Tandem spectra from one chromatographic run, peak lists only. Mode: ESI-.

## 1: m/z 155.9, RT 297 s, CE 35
58.0 100
155.9 86
156.1 3

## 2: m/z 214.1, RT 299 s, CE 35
214.1 100
156.1 46
177.9 9
91.9 5
87.7 3
157.1 3
117.2 3
81.1 2
168.3 2
125.9 2
131.3 2
81.1 2
120.0 2
85.1 2
114.5 2
196.3 2
62.0 2
57.8 2
99.7 2
143.2 2
94.0 2
133.2 2
56.6 2
108.4 2
51.0 2
50.3 2
67.9 2
51.1 2

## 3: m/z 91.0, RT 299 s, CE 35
87.7 100
87.7 54
60.0 32
89.2 29
70.7 28
59.5 28
70.6 27
62.0 26
62.0 25

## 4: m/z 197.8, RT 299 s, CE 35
162.8 100
197.8 84
160.8 37
163.8 2

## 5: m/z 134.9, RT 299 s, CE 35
134.9 100
89.0 3

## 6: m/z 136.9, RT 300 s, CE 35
136.9 100
93.0 7
137.0 3
91.0 1

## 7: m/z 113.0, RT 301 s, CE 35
69.0 100
113.0 6

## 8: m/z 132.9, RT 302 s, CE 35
132.9 100

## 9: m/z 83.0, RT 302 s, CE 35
83.0 100
67.0 5
83.0 2

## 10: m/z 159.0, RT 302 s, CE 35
131.0 100
103.0 61
158.8 59
69.0 39
113.0 37
58.0 32
132.0 14
60.0 9
104.0 8
87.0 7
115.0 4
97.1 4
159.0 4
159.1 2
59.0 2

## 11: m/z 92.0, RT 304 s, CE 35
87.7 100
59.0 64
87.7 43
62.1 35
87.7 32
87.7 29
87.9 28
51.7 26
80.6 25
54.1 22

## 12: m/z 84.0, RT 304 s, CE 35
69.0 100
66.2 51
81.0 45
53.0 44
76.8 42
66.1 42
50.4 40
50.0 40

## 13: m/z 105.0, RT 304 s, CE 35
59.0 100

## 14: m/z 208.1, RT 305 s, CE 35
172.1 100
159.9 29
157.9 16
162.8 15
163.8 13
156.1 11
173.1 9
122.9 3
119.0 2

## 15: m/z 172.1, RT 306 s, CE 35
172.1 100
156.1 61
157.1 6
128.9 2
131.1 2
145.0 1

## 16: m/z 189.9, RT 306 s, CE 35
145.9 100
102.0 98
102.9 87
102.9 62
146.9 49
143.9 44
103.9 42
161.9 21
87.9 16
117.9 11
118.9 10
62.0 9
189.9 6
123.9 6
104.9 3
105.9 3
119.9 2

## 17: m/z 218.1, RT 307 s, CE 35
172.1 100
156.1 20
173.1 7
160.8 4

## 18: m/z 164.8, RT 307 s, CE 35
164.8 100
136.9 1
63.0 1

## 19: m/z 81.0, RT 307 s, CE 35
70.9 100
70.7 94
70.4 90
70.5 85
61.1 83
54.5 79

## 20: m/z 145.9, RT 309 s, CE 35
102.9 100
87.9 50
58.0 46
102.0 42
102.9 28
102.9 24
123.9 19
103.9 18
119.9 8
91.9 7
87.7 7
62.0 6
102.0 6
119.0 6
101.1 5
87.7 5
101.0 5
105.9 5
89.9 4
96.3 4
124.3 4
72.8 4
131.3 4
145.9 4
146.0 4
89.3 4
70.6 4
115.9 4
56.1 4
91.9 4
70.8 4
144.3 4
65.4 4
110.4 3
55.0 3
64.4 3

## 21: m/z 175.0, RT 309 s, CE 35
147.0 100
119.0 37
175.0 7
130.9 5
87.7 3
148.0 2
129.1 2
147.0 2

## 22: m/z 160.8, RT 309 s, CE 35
160.8 100
133.0 1
105.0 1

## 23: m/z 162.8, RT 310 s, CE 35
162.8 100
119.0 2

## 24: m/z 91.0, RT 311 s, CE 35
87.7 100
81.0 35
82.8 32
71.3 30
70.7 30
62.6 30
60.7 30
55.1 29
50.0 28
68.6 28
78.5 27

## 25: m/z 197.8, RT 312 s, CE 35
197.8 100
162.8 87
160.8 32

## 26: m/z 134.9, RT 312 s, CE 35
134.9 100
89.0 1

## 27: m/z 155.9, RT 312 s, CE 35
155.9 100
58.0 98

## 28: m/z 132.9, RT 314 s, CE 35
132.9 100

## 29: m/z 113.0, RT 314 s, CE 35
69.0 100
113.0 6

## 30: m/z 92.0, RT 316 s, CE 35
87.7 100
87.7 69
57.1 51
81.0 50
91.9 48
70.5 44
79.5 41
64.4 40
54.0 36
50.8 35

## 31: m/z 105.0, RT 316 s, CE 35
59.0 100

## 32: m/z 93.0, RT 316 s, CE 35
92.9 100
87.7 68
81.1 55
82.8 51
80.7 51
53.0 50
80.9 48
55.0 47
87.7 47
63.5 45
70.6 43
56.1 43
53.8 42
63.4 42

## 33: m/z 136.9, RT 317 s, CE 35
136.9 100
93.0 2
137.0 1
91.9 1
91.0 1

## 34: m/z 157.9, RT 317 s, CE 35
157.9 100
58.0 77
131.0 14
113.0 6
103.0 6
60.0 4
69.0 4

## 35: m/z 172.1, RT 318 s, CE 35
172.1 100
156.1 43
157.1 4
128.9 2
87.7 2
145.0 2
87.7 1
157.1 1
127.9 1
131.1 1
62.1 1

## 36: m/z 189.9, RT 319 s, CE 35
102.9 100
102.0 97
145.9 94
102.9 82
143.9 81
146.9 58
103.9 53
161.9 38
87.9 22
62.0 18
117.9 11
123.9 10
118.9 8
189.9 6
104.9 5
105.9 4
169.6 3
62.6 3
67.0 3
119.9 3
74.2 3
87.7 3
158.6 3
134.0 3
62.0 3
131.2 3
107.6 3
119.6 3
59.5 3
118.0 3
62.0 3
104.6 3
59.7 3
105.7 3
51.6 3
68.1 3

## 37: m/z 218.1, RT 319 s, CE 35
172.1 100
156.1 22
173.1 6

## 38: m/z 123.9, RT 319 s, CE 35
123.9 100
87.7 2
112.0 1
110.4 1
70.5 1
69.5 1
97.3 1
110.3 1
54.0 1
61.6 1
70.6 1
61.6 1
72.5 1

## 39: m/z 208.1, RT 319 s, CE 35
172.1 100
159.9 13
173.1 9
163.8 8
157.9 7
156.1 6
162.8 5

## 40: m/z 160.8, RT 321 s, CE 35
160.8 100
133.0 1

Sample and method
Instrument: Thermo Q Exactive Orbitrap
Run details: run type: blank
Data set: Metabolomic analysis of Axon Regeneration in Xenopus laevis Retina
Repository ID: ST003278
